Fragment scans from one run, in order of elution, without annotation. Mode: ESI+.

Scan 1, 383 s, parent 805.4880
mass/charge & INTENSITY \\
283.0065 & 100 \\
523.4701 & 21 \\
805.4865 & 17 \\
524.4725 & 7 \\
284.0105 & 5 \\
545.4521 & 3 \\

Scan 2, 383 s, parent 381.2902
mass/charge & INTENSITY \\
379.3130 & 100 \\
381.2896 & 13 \\
253.1695 & 9 \\
109.0730 & 7 \\
379.1955 & 5 \\

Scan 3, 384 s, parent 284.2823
mass/charge & INTENSITY \\
284.2821 & 100 \\
116.0789 & 12 \\
102.0614 & 9 \\
137.0703 & 5 \\

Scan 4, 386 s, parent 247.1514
mass/charge & INTENSITY \\
124.0604 & 100 \\
148.0638 & 22 \\
165.0926 & 12 \\
189.0938 & 8 \\
120.0551 & 7 \\
125.0639 & 7 \\
107.0297 & 4 \\
153.0422 & 4 \\

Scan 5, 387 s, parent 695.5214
mass/charge & INTENSITY \\
305.1015 & 100 \\
306.0864 & 91 \\
521.4541 & 88 \\
523.4687 & 59 \\
311.2823 & 58 \\
260.0793 & 50 \\
277.1060 & 48 \\
522.4585 & 34 \\
278.0911 & 32 \\
524.4730 & 30 \\

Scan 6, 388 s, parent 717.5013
mass/charge & INTENSITY \\
717.5049 & 100 \\
194.9842 & 78 \\
715.4596 & 9 \\
521.4560 & 7 \\
523.4706 & 6 \\
605.3756 & 4 \\
195.9899 & 4 \\
176.9706 & 3 \\
524.4753 & 3 \\
543.4388 & 2 \\

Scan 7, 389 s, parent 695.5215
mass/charge & INTENSITY \\
305.1019 & 100 \\
306.0863 & 92 \\
521.4537 & 76 \\
523.4688 & 59 \\
311.2848 & 46 \\
260.0771 & 40 \\
277.1066 & 36 \\
262.0950 & 32 \\
522.4577 & 27 \\
288.0748 & 22 \\

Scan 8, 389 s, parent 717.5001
mass/charge & INTENSITY \\
717.5038 & 100 \\
194.9836 & 93 \\
715.4514 & 10 \\
521.4543 & 8 \\
523.4708 & 7 \\
522.4587 & 5 \\
195.9872 & 3 \\
176.9700 & 3 \\
605.3801 & 3 \\
543.4387 & 2 \\

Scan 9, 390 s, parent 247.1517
mass/charge & INTENSITY \\
124.0608 & 100 \\
148.0630 & 25 \\
107.0322 & 11 \\
165.0924 & 9 \\
120.0521 & 8 \\
83.0286 & 4 \\
125.0664 & 3 \\
149.0677 & 3 \\
154.0524 & 3 \\

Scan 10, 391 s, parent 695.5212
mass/charge & INTENSITY \\
306.0864 & 100 \\
305.1026 & 60 \\
521.4537 & 58 \\
311.2837 & 40 \\
523.4694 & 34 \\
260.0774 & 32 \\
262.0959 & 29 \\
288.0750 & 27 \\
277.1075 & 25 \\
522.4583 & 25 \\

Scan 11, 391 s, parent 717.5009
mass/charge & INTENSITY \\
717.5026 & 100 \\
194.9837 & 97 \\
521.4574 & 13 \\
715.4506 & 13 \\
523.4655 & 8 \\
605.3737 & 4 \\
524.4745 & 4 \\
195.9873 & 3 \\
176.9702 & 3 \\
543.4374 & 3 \\

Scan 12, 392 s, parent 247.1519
mass/charge & INTENSITY \\
124.0611 & 100 \\
148.0638 & 19 \\
165.0927 & 11 \\
125.0659 & 7 \\
83.0295 & 7 \\
107.0315 & 6 \\
120.0523 & 5 \\
98.0314 & 3 \\

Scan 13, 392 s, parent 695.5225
mass/charge & INTENSITY \\
306.0861 & 100 \\
521.4542 & 52 \\
311.2824 & 44 \\
523.4681 & 41 \\
305.1028 & 35 \\
260.0775 & 29 \\
288.0764 & 28 \\
262.0941 & 21 \\
307.0874 & 21 \\
278.0904 & 19 \\

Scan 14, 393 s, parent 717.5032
mass/charge & INTENSITY \\
194.9842 & 100 \\
717.5052 & 96 \\
521.4517 & 14 \\
715.4579 & 8 \\
523.4700 & 5 \\
605.3746 & 5 \\
543.4355 & 4 \\
524.4736 & 3 \\
195.9876 & 3 \\
176.9735 & 3 \\

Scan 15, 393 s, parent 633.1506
mass/charge & INTENSITY \\
633.1498 & 100 \\
357.0594 & 5 \\
361.0154 & 3 \\
223.0491 & 3 \\
355.0578 & 3 \\
300.0505 & 3 \\
356.0616 & 3 \\
225.0413 & 2 \\
299.0518 & 2 \\
282.0355 & 2 \\

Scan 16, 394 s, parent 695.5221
mass/charge & INTENSITY \\
306.0863 & 100 \\
521.4518 & 50 \\
260.0784 & 37 \\
523.4680 & 36 \\
311.2845 & 33 \\
288.0752 & 30 \\
307.0901 & 25 \\
522.4571 & 24 \\
262.0938 & 22 \\
278.0923 & 21 \\

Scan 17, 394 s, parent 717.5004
mass/charge & INTENSITY \\
717.5033 & 100 \\
194.9843 & 71 \\
521.4537 & 9 \\
523.4700 & 8 \\
715.4525 & 8 \\
605.3752 & 5 \\
195.9857 & 4 \\
522.4526 & 4 \\
176.9744 & 3 \\
545.4507 & 3 \\

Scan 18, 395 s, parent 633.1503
mass/charge & INTENSITY \\
633.1501 & 100 \\
357.0623 & 6 \\
299.0505 & 4 \\
223.0479 & 3 \\
355.0630 & 3 \\
356.0618 & 3 \\
286.9963 & 2 \\
301.0490 & 2 \\
358.0579 & 2 \\
361.0173 & 2 \\

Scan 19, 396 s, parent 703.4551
mass/charge & INTENSITY \\
194.9838 & 100 \\
509.4530 & 17 \\
703.4591 & 11 \\
510.4612 & 8 \\
531.4349 & 4 \\
195.9891 & 3 \\
176.9714 & 3 \\
111.0900 & 2 \\
511.4558 & 2 \\

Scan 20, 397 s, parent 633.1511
mass/charge & INTENSITY \\
633.1502 & 100 \\
357.0612 & 9 \\
356.0648 & 7 \\
299.0502 & 6 \\
225.0272 & 5 \\
284.9978 & 5 \\
301.0477 & 5 \\
355.0630 & 5 \\
223.0483 & 4 \\
361.0157 & 4 \\

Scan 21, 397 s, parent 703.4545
mass/charge & INTENSITY \\
194.9838 & 100 \\
509.4533 & 19 \\
703.4553 & 13 \\
510.4563 & 9 \\
531.4401 & 5 \\
195.9863 & 4 \\
95.0553 & 3 \\
176.9733 & 2 \\
123.0932 & 2 \\

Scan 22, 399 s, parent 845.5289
mass/charge & INTENSITY \\
845.5302 & 100 \\
725.4425 & 4 \\
843.6055 & 3 \\
726.4410 & 2 \\
842.5846 & 2 \\
523.4771 & 2 \\
843.4533 & 2 \\
843.5522 & 2 \\
437.1876 & 2 \\

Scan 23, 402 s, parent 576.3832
mass/charge & INTENSITY \\
576.3813 & 100 \\
573.4445 & 5 \\
574.4511 & 3 \\

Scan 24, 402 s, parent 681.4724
mass/charge & INTENSITY \\
509.4529 & 100 \\
510.4558 & 40 \\
511.4587 & 10 \\
95.0572 & 6 \\
299.2466 & 6 \\
311.2823 & 5 \\
97.0717 & 5 \\
111.0885 & 5 \\
123.0898 & 5 \\
109.0723 & 5 \\

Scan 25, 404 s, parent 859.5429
mass/charge & INTENSITY \\
859.5438 & 100 \\
725.4346 & 1 \\
689.4397 & 1 \\
194.9792 & 1 \\
400.3466 & 1 \\
495.4362 & 1 \\
523.4669 & 1 \\
857.5262 & 1 \\

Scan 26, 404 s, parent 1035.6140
mass/charge & INTENSITY \\
1035.6143 & 100 \\
860.5490 & 2 \\
859.5372 & 2 \\
861.5495 & 2 \\

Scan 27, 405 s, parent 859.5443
mass/charge & INTENSITY \\
859.5438 & 100 \\
400.3506 & 1 \\
725.4362 & 1 \\

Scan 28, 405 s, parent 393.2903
mass/charge & INTENSITY \\
149.0001 & 100 \\
393.2889 & 21 \\
391.2689 & 12 \\
391.2368 & 10 \\
391.1915 & 8 \\
150.0010 & 6 \\
359.1616 & 5 \\

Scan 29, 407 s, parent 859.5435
mass/charge & INTENSITY \\
859.5425 & 100 \\
194.9835 & 1 \\
725.4468 & 1 \\
400.3550 & 1 \\
857.5198 & 1 \\
857.6082 & 1 \\
726.4434 & 1 \\

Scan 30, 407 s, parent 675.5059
mass/charge & INTENSITY \\
338.3336 & 100 \\
369.2569 & 89 \\
145.0257 & 69 \\
109.0732 & 46 \\
355.2418 & 39 \\
127.0127 & 37 \\
341.2265 & 37 \\
211.1877 & 37 \\
123.0903 & 37 \\
387.2691 & 35 \\

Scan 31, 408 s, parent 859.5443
mass/charge & INTENSITY \\
859.5438 & 100 \\
725.4299 & 1 \\

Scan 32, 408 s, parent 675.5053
mass/charge & INTENSITY \\
369.2547 & 100 \\
355.2399 & 94 \\
145.0261 & 93 \\
211.1882 & 88 \\
127.0132 & 57 \\
84.9970 & 53 \\
509.4527 & 42 \\
95.0553 & 41 \\
373.2505 & 41 \\
111.0890 & 39 \\

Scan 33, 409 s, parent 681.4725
mass/charge & INTENSITY \\
509.4531 & 100 \\
510.4579 & 41 \\
511.4590 & 9 \\
311.2817 & 8 \\
123.0908 & 7 \\
95.0559 & 6 \\
285.2298 & 6 \\
109.0723 & 6 \\
313.2277 & 6 \\
111.0895 & 5 \\

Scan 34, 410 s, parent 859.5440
mass/charge & INTENSITY \\
859.5436 & 100 \\
194.9841 & 1 \\

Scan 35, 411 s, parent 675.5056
mass/charge & INTENSITY \\
355.2395 & 100 \\
211.1879 & 96 \\
145.0254 & 40 \\
373.2496 & 33 \\
285.2289 & 29 \\
127.0128 & 27 \\
109.0001 & 25 \\
356.2428 & 25 \\
95.0561 & 21 \\
212.1924 & 20 \\

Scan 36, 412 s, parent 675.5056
mass/charge & INTENSITY \\
211.1879 & 100 \\
355.2390 & 59 \\
145.0260 & 30 \\
285.2296 & 30 \\
127.0131 & 25 \\
109.0004 & 23 \\
356.2405 & 22 \\
373.2507 & 20 \\
509.4535 & 17 \\
84.9971 & 13 \\

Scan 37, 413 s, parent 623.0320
mass/charge & INTENSITY \\
623.0316 & 100 \\
540.0045 & 94 \\
477.9854 & 37 \\
558.0155 & 30 \\
393.9637 & 23 \\
475.9904 & 21 \\
455.9831 & 19 \\
413.9705 & 15 \\
415.9664 & 12 \\
331.9451 & 11 \\

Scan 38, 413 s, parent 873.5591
mass/charge & INTENSITY \\
873.5591 & 100 \\
194.9841 & 10 \\
703.4495 & 5 \\
704.4573 & 3 \\
509.4619 & 2 \\
725.4319 & 2 \\
871.5420 & 2 \\
510.4549 & 1 \\
705.4636 & 1 \\
198.9534 & 1 \\

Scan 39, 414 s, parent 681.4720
mass/charge & INTENSITY \\
509.4536 & 100 \\
510.4564 & 44 \\
95.0561 & 8 \\
285.2306 & 7 \\
511.4590 & 7 \\
211.1890 & 6 \\
109.0743 & 5 \\
137.1093 & 5 \\
123.0906 & 5 \\
311.2847 & 5 \\

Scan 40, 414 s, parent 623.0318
mass/charge & INTENSITY \\
540.0038 & 100 \\
623.0317 & 97 \\
477.9853 & 39 \\
558.0147 & 34 \\
393.9632 & 26 \\
475.9899 & 24 \\
455.9825 & 19 \\
413.9708 & 16 \\
331.9438 & 13 \\
415.9661 & 13 \\

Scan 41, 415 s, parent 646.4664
mass/charge & INTENSITY \\
646.4664 & 100 \\
534.3386 & 7 \\
194.9841 & 3 \\
535.3429 & 3 \\
523.4700 & 2 \\
422.2079 & 2 \\
643.4367 & 1 \\
545.4525 & 1 \\
120.9398 & 1 \\
524.4752 & 1 \\

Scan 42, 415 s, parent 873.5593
mass/charge & INTENSITY \\
873.5596 & 100 \\
194.9842 & 4 \\
703.4491 & 1 \\
725.4429 & 1 \\
509.4546 & 1 \\
704.4573 & 1 \\
510.4563 & 1 \\
871.5865 & 1 \\

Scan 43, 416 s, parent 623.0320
mass/charge & INTENSITY \\
623.0311 & 100 \\
540.0034 & 95 \\
477.9852 & 39 \\
558.0153 & 30 \\
475.9894 & 24 \\
393.9630 & 22 \\
455.9818 & 19 \\
415.9666 & 14 \\
413.9713 & 14 \\
331.9434 & 10 \\

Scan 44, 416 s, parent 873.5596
mass/charge & INTENSITY \\
873.5587 & 100 \\
194.9837 & 2 \\
703.4559 & 1 \\
725.4377 & 1 \\
509.4522 & 1 \\

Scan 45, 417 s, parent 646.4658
mass/charge & INTENSITY \\
646.4661 & 100 \\
534.3376 & 8 \\
535.3409 & 3 \\
194.9834 & 2 \\
523.4709 & 2 \\
545.4538 & 2 \\
524.4717 & 1 \\
536.3442 & 1 \\
546.4550 & 1 \\
517.3104 & 1 \\

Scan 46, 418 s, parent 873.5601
mass/charge & INTENSITY \\
873.5588 & 100 \\
194.9847 & 2 \\
703.4506 & 1 \\

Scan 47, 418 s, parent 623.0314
mass/charge & INTENSITY \\
623.0316 & 100 \\
540.0037 & 91 \\
477.9857 & 32 \\
558.0146 & 29 \\
475.9897 & 19 \\
393.9635 & 18 \\
455.9821 & 17 \\
413.9701 & 13 \\
415.9663 & 12 \\
252.0716 & 12 \\

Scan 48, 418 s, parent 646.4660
mass/charge & INTENSITY \\
646.4658 & 100 \\
534.3401 & 8 \\
535.3417 & 2 \\
194.9828 & 2 \\
523.4707 & 2 \\
422.2113 & 1 \\
507.4398 & 1 \\
517.3080 & 1 \\
545.4553 & 1 \\
536.3528 & 1 \\

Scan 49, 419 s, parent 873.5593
mass/charge & INTENSITY \\
873.5596 & 100 \\
194.9837 & 1 \\

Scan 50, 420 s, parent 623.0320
mass/charge & INTENSITY \\
623.0319 & 100 \\
540.0040 & 94 \\
477.9857 & 37 \\
558.0151 & 32 \\
475.9897 & 21 \\
393.9643 & 20 \\
455.9826 & 18 \\
413.9713 & 14 \\
415.9675 & 12 \\
331.9436 & 11 \\

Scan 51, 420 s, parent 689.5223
mass/charge & INTENSITY \\
686.4408 & 100 \\
369.2551 & 58 \\
145.0254 & 36 \\
687.4433 & 28 \\
127.0133 & 17 \\
211.1878 & 17 \\
109.0006 & 16 \\
387.2671 & 16 \\
355.2390 & 16 \\
285.2301 & 15 \\

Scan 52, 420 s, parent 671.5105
mass/charge & INTENSITY \\
283.2510 & 100 \\
311.2834 & 87 \\
285.2283 & 37 \\
369.2561 & 36 \\
668.6179 & 25 \\
312.2867 & 18 \\
284.2523 & 18 \\
299.2486 & 17 \\
355.2360 & 13 \\
669.6190 & 13 \\

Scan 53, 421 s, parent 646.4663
mass/charge & INTENSITY \\
646.4658 & 100 \\
534.3409 & 7 \\
194.9837 & 4 \\
523.4720 & 3 \\
535.3402 & 3 \\
545.4532 & 2 \\
524.4700 & 2 \\
536.3471 & 2 \\
422.2133 & 1 \\
643.4564 & 1 \\

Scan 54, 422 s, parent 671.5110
mass/charge & INTENSITY \\
283.2512 & 100 \\
311.2831 & 98 \\
369.2559 & 44 \\
285.2299 & 39 \\
312.2864 & 26 \\
668.6159 & 26 \\
669.6233 & 21 \\
284.2542 & 17 \\
299.2469 & 14 \\
370.2592 & 12 \\

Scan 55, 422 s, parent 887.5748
mass/charge & INTENSITY \\
887.5748 & 100 \\
725.4379 & 3 \\
885.5529 & 3 \\
194.9816 & 2 \\
885.6375 & 1 \\
370.2578 & 1 \\
685.4391 & 1 \\
509.4506 & 1 \\

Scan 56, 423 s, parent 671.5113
mass/charge & INTENSITY \\
311.2838 & 100 \\
283.2508 & 97 \\
369.2551 & 42 \\
668.6210 & 37 \\
285.2287 & 33 \\
312.2873 & 26 \\
284.2559 & 22 \\
669.6195 & 20 \\
211.1872 & 12 \\
370.2591 & 12 \\

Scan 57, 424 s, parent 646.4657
mass/charge & INTENSITY \\
646.4663 & 100 \\
194.9848 & 14 \\
534.3371 & 7 \\
545.4496 & 7 \\
523.4698 & 5 \\
524.4775 & 5 \\
535.3488 & 4 \\
507.4333 & 2 \\
546.4522 & 2 \\
95.0562 & 2 \\

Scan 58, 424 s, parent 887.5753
mass/charge & INTENSITY \\
887.5765 & 100 \\
194.9851 & 1 \\
509.4633 & 1 \\

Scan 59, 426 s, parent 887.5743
mass/charge & INTENSITY \\
887.5750 & 100 \\

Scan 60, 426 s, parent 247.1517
mass/charge & INTENSITY \\
124.0606 & 100 \\
148.0640 & 21 \\
165.0929 & 13 \\
125.0659 & 7 \\
107.0323 & 5 \\
189.0939 & 4 \\
149.0656 & 4 \\
66.0010 & 2 \\

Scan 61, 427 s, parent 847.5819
mass/charge & INTENSITY \\
299.2468 & 100 \\
369.2560 & 69 \\
370.2592 & 19 \\
300.2514 & 18 \\
183.0455 & 15 \\
127.0133 & 15 \\
297.2311 & 14 \\
387.2692 & 10 \\
327.2444 & 10 \\
109.0003 & 9 \\

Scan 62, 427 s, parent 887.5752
mass/charge & INTENSITY \\
887.5748 & 100 \\

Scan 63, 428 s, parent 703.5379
mass/charge & INTENSITY \\
369.2550 & 100 \\
194.9837 & 92 \\
145.0261 & 42 \\
387.2664 & 30 \\
370.2585 & 24 \\
127.0133 & 23 \\
299.2469 & 23 \\
225.2047 & 22 \\
207.1935 & 22 \\
109.0003 & 17 \\

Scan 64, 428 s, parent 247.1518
mass/charge & INTENSITY \\
124.0610 & 100 \\
148.0630 & 22 \\
165.0916 & 12 \\
107.0313 & 10 \\
125.0627 & 6 \\
120.0540 & 4 \\
149.0643 & 3 \\

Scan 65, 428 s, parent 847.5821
mass/charge & INTENSITY \\
299.2463 & 100 \\
369.2552 & 96 \\
183.0441 & 25 \\
300.2501 & 25 \\
370.2603 & 23 \\
127.0135 & 16 \\
297.2295 & 14 \\
327.2433 & 10 \\
109.0009 & 9 \\
225.2017 & 9 \\

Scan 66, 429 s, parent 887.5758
mass/charge & INTENSITY \\
887.5746 & 100 \\
194.9840 & 1 \\

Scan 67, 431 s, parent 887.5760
mass/charge & INTENSITY \\
887.5752 & 100 \\
194.9843 & 1 \\

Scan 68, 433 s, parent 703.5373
mass/charge & INTENSITY \\
194.9840 & 100 \\
369.2559 & 27 \\
509.4535 & 17 \\
387.2665 & 11 \\
145.0255 & 11 \\
551.3267 & 10 \\
127.0133 & 10 \\
495.2646 & 9 \\
109.0736 & 7 \\
137.1087 & 7 \\

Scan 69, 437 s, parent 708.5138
mass/charge & INTENSITY \\
551.3266 & 100 \\
607.3918 & 82 \\
495.2623 & 81 \\
663.4536 & 44 \\
608.3941 & 34 \\
664.4565 & 32 \\
552.3301 & 28 \\
194.9839 & 28 \\
496.2667 & 26 \\
535.4728 & 24 \\

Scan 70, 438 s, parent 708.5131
mass/charge & INTENSITY \\
551.3257 & 100 \\
495.2633 & 91 \\
607.3915 & 90 \\
663.4534 & 67 \\
664.4612 & 38 \\
608.3940 & 37 \\
552.3291 & 33 \\
496.2675 & 31 \\
194.9849 & 21 \\
439.2014 & 20 \\

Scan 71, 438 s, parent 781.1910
mass/charge & INTENSITY \\
781.1901 & 100 \\
357.0588 & 24 \\
355.0603 & 22 \\
299.0479 & 19 \\
124.0608 & 17 \\
607.3878 & 15 \\
356.0629 & 14 \\
523.4708 & 12 \\
301.0480 & 12 \\
359.0188 & 11 \\

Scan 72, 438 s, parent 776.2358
mass/charge & INTENSITY \\
355.0614 & 100 \\
299.0502 & 42 \\
359.0190 & 36 \\
356.0630 & 31 \\
223.0472 & 29 \\
371.0941 & 26 \\
284.9963 & 24 \\
429.0824 & 23 \\
225.0274 & 15 \\
357.0565 & 14 \\

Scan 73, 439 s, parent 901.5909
mass/charge & INTENSITY \\
901.5909 & 100 \\
739.4556 & 1 \\
194.9846 & 1 \\
685.4384 & 1 \\
899.5625 & 1 \\
198.9582 & 1 \\

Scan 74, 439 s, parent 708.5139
mass/charge & INTENSITY \\
551.3270 & 100 \\
607.3897 & 91 \\
495.2621 & 89 \\
663.4535 & 59 \\
608.3942 & 45 \\
552.3309 & 39 \\
664.4553 & 36 \\
496.2656 & 31 \\
535.4666 & 21 \\
439.1982 & 21 \\

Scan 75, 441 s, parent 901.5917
mass/charge & INTENSITY \\
901.5911 & 100 \\
739.4570 & 1 \\
194.9821 & 1 \\
370.2570 & 1 \\
899.7733 & 1 \\

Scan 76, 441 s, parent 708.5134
mass/charge & INTENSITY \\
607.3906 & 100 \\
551.3281 & 95 \\
495.2633 & 77 \\
663.4534 & 68 \\
552.3307 & 45 \\
608.3929 & 39 \\
664.4558 & 34 \\
496.2663 & 32 \\
535.4691 & 32 \\
194.9854 & 19 \\

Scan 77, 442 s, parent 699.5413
mass/charge & INTENSITY \\
194.9842 & 100 \\
311.2833 & 31 \\
524.4713 & 31 \\
509.4553 & 29 \\
369.2563 & 27 \\
313.2621 & 19 \\
312.2857 & 9 \\
523.4668 & 9 \\
510.4557 & 8 \\
525.4729 & 8 \\

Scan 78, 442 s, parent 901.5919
mass/charge & INTENSITY \\
901.5912 & 100 \\
739.4504 & 1 \\
685.4390 & 1 \\
899.7662 & 1 \\

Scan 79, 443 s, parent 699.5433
mass/charge & INTENSITY \\
194.9839 & 100 \\
311.2844 & 41 \\
524.4751 & 35 \\
509.4540 & 32 \\
313.2628 & 26 \\
369.2585 & 25 \\
95.0561 & 14 \\
620.5190 & 14 \\
525.4742 & 12 \\
123.0912 & 9 \\

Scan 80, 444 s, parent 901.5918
mass/charge & INTENSITY \\
901.5905 & 100 \\
739.4517 & 1 \\
198.9574 & 1 \\
194.9852 & 1 \\
899.7687 & 1 \\

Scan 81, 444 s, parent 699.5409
mass/charge & INTENSITY \\
194.9839 & 100 \\
524.4738 & 40 \\
311.2839 & 32 \\
509.4549 & 26 \\
313.2629 & 12 \\
369.2549 & 11 \\
525.4776 & 9 \\
523.4688 & 9 \\
696.6498 & 8 \\
312.2884 & 6 \\

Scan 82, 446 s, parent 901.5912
mass/charge & INTENSITY \\
901.5919 & 100 \\
739.4513 & 4 \\
899.7773 & 1 \\
897.7672 & 1 \\
198.9569 & 1 \\
725.4501 & 1 \\
523.4658 & 1 \\
355.0601 & 1 \\
725.5217 & 1 \\

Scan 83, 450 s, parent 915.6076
mass/charge & INTENSITY \\
915.6064 & 100 \\
739.4557 & 2 \\
913.5831 & 1 \\
198.9565 & 1 \\

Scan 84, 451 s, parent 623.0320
mass/charge & INTENSITY \\
623.0321 & 100 \\
540.0047 & 100 \\
477.9859 & 39 \\
558.0150 & 33 \\
475.9900 & 20 \\
393.9641 & 19 \\
455.9838 & 16 \\
415.9669 & 13 \\
413.9727 & 13 \\
331.9456 & 10 \\

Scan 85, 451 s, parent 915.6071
mass/charge & INTENSITY \\
915.6059 & 100 \\

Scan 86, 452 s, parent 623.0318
mass/charge & INTENSITY \\
540.0037 & 100 \\
623.0317 & 97 \\
477.9849 & 37 \\
558.0146 & 33 \\
475.9897 & 24 \\
393.9631 & 20 \\
455.9824 & 18 \\
413.9722 & 14 \\
415.9659 & 13 \\
331.9440 & 12 \\

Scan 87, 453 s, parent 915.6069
mass/charge & INTENSITY \\
915.6081 & 100 \\
739.4516 & 2 \\
913.6046 & 1 \\

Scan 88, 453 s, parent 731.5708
mass/charge & INTENSITY \\
194.9845 & 100 \\
369.2566 & 32 \\
145.0260 & 31 \\
687.4437 & 21 \\
729.4698 & 18 \\
127.0138 & 13 \\
109.0006 & 12 \\
109.0721 & 12 \\
387.2661 & 11 \\
84.9960 & 10 \\

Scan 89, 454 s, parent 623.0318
mass/charge & INTENSITY \\
623.0329 & 100 \\
540.0043 & 96 \\
477.9861 & 34 \\
558.0163 & 31 \\
455.9830 & 20 \\
393.9637 & 18 \\
475.9895 & 17 \\
415.9662 & 12 \\
331.9442 & 12 \\
413.9693 & 12 \\

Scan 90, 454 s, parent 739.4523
mass/charge & INTENSITY \\
739.4519 & 100 \\
198.9553 & 66 \\
216.9673 & 10 \\
497.2219 & 8 \\
287.1812 & 6 \\
475.2379 & 5 \\
283.2531 & 3 \\
737.4309 & 3 \\
311.2830 & 3 \\
423.1849 & 3 \\

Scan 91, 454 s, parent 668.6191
mass/charge & INTENSITY \\
311.2837 & 100 \\
283.2509 & 99 \\
668.6204 & 38 \\
312.2878 & 27 \\
284.2538 & 19 \\
285.2561 & 4 \\
666.4722 & 3 \\
309.2679 & 3 \\
665.4177 & 2 \\
423.1843 & 2 \\

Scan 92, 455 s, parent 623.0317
mass/charge & INTENSITY \\
540.0039 & 100 \\
623.0324 & 93 \\
477.9850 & 38 \\
558.0159 & 28 \\
393.9636 & 22 \\
475.9902 & 20 \\
455.9818 & 18 \\
415.9665 & 13 \\
413.9708 & 12 \\
331.9442 & 10 \\

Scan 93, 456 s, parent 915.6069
mass/charge & INTENSITY \\
915.6065 & 100 \\
739.4584 & 2 \\
740.4484 & 2 \\
751.4572 & 1 \\
741.4610 & 1 \\
856.2193 & 1 \\
752.4609 & 1 \\
523.4645 & 1 \\

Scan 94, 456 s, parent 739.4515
mass/charge & INTENSITY \\
739.4521 & 100 \\
198.9559 & 66 \\
283.2524 & 13 \\
475.2394 & 7 \\
216.9676 & 7 \\
497.2240 & 6 \\
340.3097 & 5 \\
311.2846 & 5 \\
287.1823 & 4 \\
255.2190 & 4 \\

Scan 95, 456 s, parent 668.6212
mass/charge & INTENSITY \\
283.2512 & 100 \\
311.2841 & 80 \\
668.6191 & 33 \\
284.2542 & 18 \\
312.2882 & 18 \\
309.2661 & 3 \\
313.2926 & 3 \\
665.4101 & 2 \\
423.1760 & 2 \\
495.4423 & 2 \\

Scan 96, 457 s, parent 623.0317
mass/charge & INTENSITY \\
540.0040 & 100 \\
623.0308 & 95 \\
477.9858 & 37 \\
558.0151 & 31 \\
393.9630 & 22 \\
475.9906 & 19 \\
455.9828 & 19 \\
415.9662 & 13 \\
413.9711 & 12 \\
331.9442 & 10 \\

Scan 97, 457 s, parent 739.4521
mass/charge & INTENSITY \\
739.4520 & 100 \\
198.9563 & 58 \\
216.9672 & 10 \\
497.2252 & 9 \\
475.2410 & 8 \\
283.2492 & 4 \\
311.2877 & 4 \\
287.1883 & 4 \\
498.2221 & 4 \\
176.9728 & 4 \\

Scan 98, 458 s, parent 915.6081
mass/charge & INTENSITY \\
915.6071 & 100 \\
739.4557 & 8 \\
857.2061 & 3 \\
751.4509 & 2 \\
855.2074 & 2 \\
856.2341 & 2 \\
856.2001 & 2 \\

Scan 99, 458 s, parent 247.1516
mass/charge & INTENSITY \\
124.0608 & 100 \\
148.0637 & 24 \\
107.0322 & 11 \\
165.0919 & 10 \\
125.0666 & 6 \\
189.0931 & 3 \\
149.0669 & 3 \\
206.1254 & 2 \\
83.0306 & 2 \\

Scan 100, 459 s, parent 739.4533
mass/charge & INTENSITY \\
739.4501 & 100 \\
198.9563 & 83 \\
216.9684 & 12 \\
497.2241 & 8 \\
475.2435 & 8 \\
287.1843 & 5 \\
199.9589 & 5 \\
423.1844 & 4 \\
283.2529 & 4 \\
737.4405 & 4 \\

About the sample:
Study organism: Skin microbe isolates
MS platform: impact HD
Sample: setting: human skin isolate; material: culture extract of skin isolate; extract: SPE HLB, 100% MeOH elution; medium: TSB
Data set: Human Skin Microbiome Isolates
Keywords: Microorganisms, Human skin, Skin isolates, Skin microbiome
